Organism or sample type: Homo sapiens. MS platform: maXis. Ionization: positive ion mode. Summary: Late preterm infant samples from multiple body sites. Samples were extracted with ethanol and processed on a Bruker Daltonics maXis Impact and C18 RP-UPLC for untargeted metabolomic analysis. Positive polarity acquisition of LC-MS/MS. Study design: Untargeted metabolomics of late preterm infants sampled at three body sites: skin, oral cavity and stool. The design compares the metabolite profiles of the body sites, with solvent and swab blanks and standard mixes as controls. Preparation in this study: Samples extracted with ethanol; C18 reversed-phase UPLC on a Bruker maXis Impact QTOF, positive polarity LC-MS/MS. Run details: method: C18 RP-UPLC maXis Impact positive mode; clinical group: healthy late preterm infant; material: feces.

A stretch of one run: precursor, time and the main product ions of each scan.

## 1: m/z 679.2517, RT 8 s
mz,intensity
337.105,52
338.107,11
365.045,2
365.136,100
366.139,23
367.136,2
391.086,3
392.085,1
485.075,1

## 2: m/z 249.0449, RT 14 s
mz,intensity
101.009,34
103.006,8
113.006,7
119.018,71
121.017,8
129.003,51
131.002,7
131.018,15
137.029,23
143.019,48
144.021,7
145.016,8
147.013,100
148.015,9
149.016,9
155.019,10
159.014,10
161.029,84
163.028,10
165.025,7
173.029,13
189.024,9

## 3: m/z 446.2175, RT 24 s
mz,intensity
70.066,1
86.097,50
87.099,4
105.033,2
114.092,2
128.106,1
129.101,1
132.101,100
133.104,6
149.059,13
151.061,2
173.127,1
175.115,2
183.108,2
187.142,1
233.078,5
245.113,2
259.094,1
286.181,2
337.105,2
376.177,2
443.174,1

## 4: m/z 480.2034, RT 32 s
mz,intensity
103.055,1
107.051,2
120.080,100
121.084,11
131.048,3
149.060,10
164.106,2
166.086,84
167.088,10
194.114,1
209.126,1
215.140,1
230.138,3
233.077,1
279.132,1
283.100,1
286.182,1
337.104,2
396.178,4

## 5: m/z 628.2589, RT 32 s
mz,intensity
143.118,13
171.112,13
203.140,14
221.129,73
222.131,9
233.126,9
249.123,41
251.139,29
261.123,21
265.156,16
269.150,11
279.135,19
287.161,7
295.164,9
297.146,8
304.152,9
325.140,8
382.162,100
383.164,19
394.161,14
412.172,32
412.203,17

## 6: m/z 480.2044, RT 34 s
mz,intensity
86.097,3
120.080,94
121.082,9
131.049,7
149.059,9
164.105,6
166.086,100
167.090,11
194.120,5
196.135,4
205.080,4
212.126,4
219.132,3
230.137,17
279.132,5
283.090,6
307.131,4
327.141,3
337.107,6
396.177,14
397.182,4
426.189,5

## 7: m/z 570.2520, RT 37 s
mz,intensity
96.045,24
126.055,13
144.064,14
166.086,20
179.081,11
187.107,13
212.091,26
229.119,21
246.145,10
265.120,9
291.133,9
306.145,14
307.131,20
324.156,100
325.147,24
336.155,8
337.107,11
337.140,21
354.166,31
355.161,15
365.138,8
372.176,24

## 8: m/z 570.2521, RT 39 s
mz,intensity
96.045,30
126.056,10
166.085,16
187.106,13
198.077,11
210.115,11
212.092,41
229.119,31
246.144,9
247.129,20
261.115,12
307.131,29
324.156,100
325.140,85
326.144,10
337.104,17
337.140,19
354.165,34
355.150,25
372.174,20
373.163,21
391.175,11

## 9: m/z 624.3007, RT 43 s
mz,intensity
164.106,3
187.108,4
194.118,3
230.139,8
261.160,3
300.192,3
378.203,30
379.205,6
392.193,7
408.213,7
415.973,2
426.222,6
444.235,4
475.995,2
477.991,3
540.007,9
558.018,4
588.279,13
589.282,4
606.289,4
622.031,100
624.299,3

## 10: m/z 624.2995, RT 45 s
mz,intensity
164.107,3
187.107,5
194.119,2
230.139,6
255.135,2
261.161,3
300.193,3
378.203,28
379.206,6
392.193,7
393.969,2
408.214,6
426.224,6
444.236,4
477.989,3
540.006,9
558.020,3
588.277,11
589.282,4
606.290,4
622.031,100
624.300,3

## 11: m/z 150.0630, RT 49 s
mz,intensity
77.039,15
78.042,3
95.049,27
105.035,100
106.039,6
150.061,2

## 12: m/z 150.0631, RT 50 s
mz,intensity
77.039,23
78.041,3
95.049,35
105.034,100
106.039,8
150.062,4

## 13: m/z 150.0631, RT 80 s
mz,intensity
77.039,15
95.050,25
105.035,100
106.038,10
150.065,3

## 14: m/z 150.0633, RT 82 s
mz,intensity
77.040,20
78.044,2
95.050,30
96.053,2
105.035,100
106.039,10

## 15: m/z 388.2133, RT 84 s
mz,intensity
86.097,3
98.097,4
116.072,9
128.108,5
150.092,3
164.107,7
184.098,3
194.119,4
198.112,4
212.129,18
216.123,6
229.156,4
230.140,100
231.143,6
242.104,5
248.152,7
307.165,22
308.169,3
309.181,2
355.189,20
356.191,2
373.197,5

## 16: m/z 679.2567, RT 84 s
mz,intensity
164.109,3
196.131,2
230.140,2
277.192,12
305.184,5
307.202,3
325.141,4
337.106,55
338.111,15
339.114,2
343.222,2
365.138,100
366.143,23
367.148,3
371.226,2
392.195,2
438.227,25
450.220,5
468.192,3
468.237,15
504.255,4
666.317,2

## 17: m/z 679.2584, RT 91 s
mz,intensity
164.108,3
194.119,2
196.134,5
199.183,3
227.178,4
230.139,5
277.193,10
291.086,2
305.187,5
307.200,3
325.144,4
335.200,3
337.107,55
338.109,7
365.138,100
366.142,22
367.143,2
438.228,34
450.226,4
468.236,12
504.259,2
666.316,2

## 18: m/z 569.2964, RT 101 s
mz,intensity
86.098,3
164.108,15
165.110,3
196.134,9
210.114,6
212.131,3
230.141,7
245.188,9
277.194,4
323.199,100
324.202,19
325.204,3
335.199,3
337.110,4
353.210,11
365.140,5
366.144,5
371.221,11
389.231,9
392.197,3
533.276,4
551.290,4

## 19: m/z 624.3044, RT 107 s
mz,intensity
116.071,2
235.146,12
236.148,2
263.141,12
264.143,2
265.156,4
283.167,2
293.151,3
301.177,2
373.180,1
374.184,2
375.184,2
378.206,10
379.208,2
393.974,2
408.216,4
445.221,2
475.999,2
477.993,4
540.011,9
558.023,4
622.035,100

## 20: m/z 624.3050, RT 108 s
mz,intensity
116.071,3
188.092,2
235.146,13
236.149,2
263.141,13
264.145,2
265.157,5
283.169,2
293.151,5
301.179,2
374.182,2
375.184,3
378.205,13
379.208,3
393.975,2
408.217,3
455.992,2
475.998,2
477.992,3
540.012,11
558.022,4
622.035,100

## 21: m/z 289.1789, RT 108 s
mz,intensity
84.082,29
86.097,3
95.051,4
105.034,5
119.048,4
123.045,20
125.107,5
130.087,100
131.091,9
139.040,39
143.050,4
147.046,16
149.016,5
161.061,7
165.054,6
189.057,4
217.036,5
259.049,3

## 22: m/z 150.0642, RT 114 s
mz,intensity
77.040,28
80.049,2
95.050,30
105.035,100
106.038,12

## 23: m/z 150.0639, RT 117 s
mz,intensity
77.040,14
78.045,2
95.051,31
105.036,100
106.039,9
150.066,3

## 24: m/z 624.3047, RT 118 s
mz,intensity
116.072,6
154.087,5
188.093,3
235.146,31
236.149,5
237.162,4
263.141,29
264.144,5
265.156,12
275.141,3
283.168,6
293.152,11
301.179,5
307.166,3
378.207,26
379.210,6
408.218,10
445.223,5
477.993,4
540.011,10
558.024,3
622.036,100

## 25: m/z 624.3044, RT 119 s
mz,intensity
116.072,7
154.087,6
188.093,3
235.146,33
236.150,4
237.161,5
263.141,33
264.143,5
265.157,12
283.167,5
293.152,11
301.178,6
311.164,3
378.206,28
379.209,6
390.208,3
408.216,9
445.222,4
477.992,4
540.012,10
558.023,4
622.036,100

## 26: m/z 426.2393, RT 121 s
mz,intensity
105.038,4
108.080,5
125.108,82
126.111,5
133.062,10
150.095,5
152.994,9
153.104,81
154.107,9
155.118,6
167.119,3
180.990,7
181.062,3
181.099,100
182.101,9
183.115,11
199.002,4
216.125,7
292.124,4
343.162,3
356.110,4
374.118,3

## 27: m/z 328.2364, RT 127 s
mz,intensity
89.059,4
98.977,2
103.040,27
103.079,3
105.035,31
129.055,2
130.065,4
146.061,2
149.061,100
152.109,4
163.100,3
179.003,3
203.060,4
215.028,3
285.063,3

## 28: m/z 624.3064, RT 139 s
mz,intensity
116.071,3
154.088,2
235.146,18
236.151,2
237.162,2
263.142,19
264.146,3
265.158,6
283.169,3
293.154,5
301.180,3
322.141,2
378.207,17
379.210,3
393.974,2
408.219,6
445.226,2
476.000,2
477.996,4
540.014,9
558.027,4
622.038,100

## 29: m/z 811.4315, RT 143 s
mz,intensity
196.135,17
210.115,4
245.189,39
246.190,5
323.201,100
324.204,20
325.207,3
335.200,6
353.212,40
354.216,8
371.223,37
372.226,9
389.233,38
390.237,8
533.279,86
534.282,23
535.285,4
551.290,50
552.294,15
569.301,70
570.304,20
571.302,5

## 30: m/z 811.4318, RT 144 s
mz,intensity
196.135,20
210.114,4
245.189,43
246.192,6
323.201,100
324.204,20
325.209,4
335.201,6
353.211,38
354.216,8
371.222,39
372.226,8
389.234,42
390.238,8
533.279,96
534.281,28
535.285,6
551.290,46
552.291,16
569.300,71
570.303,23
571.307,4
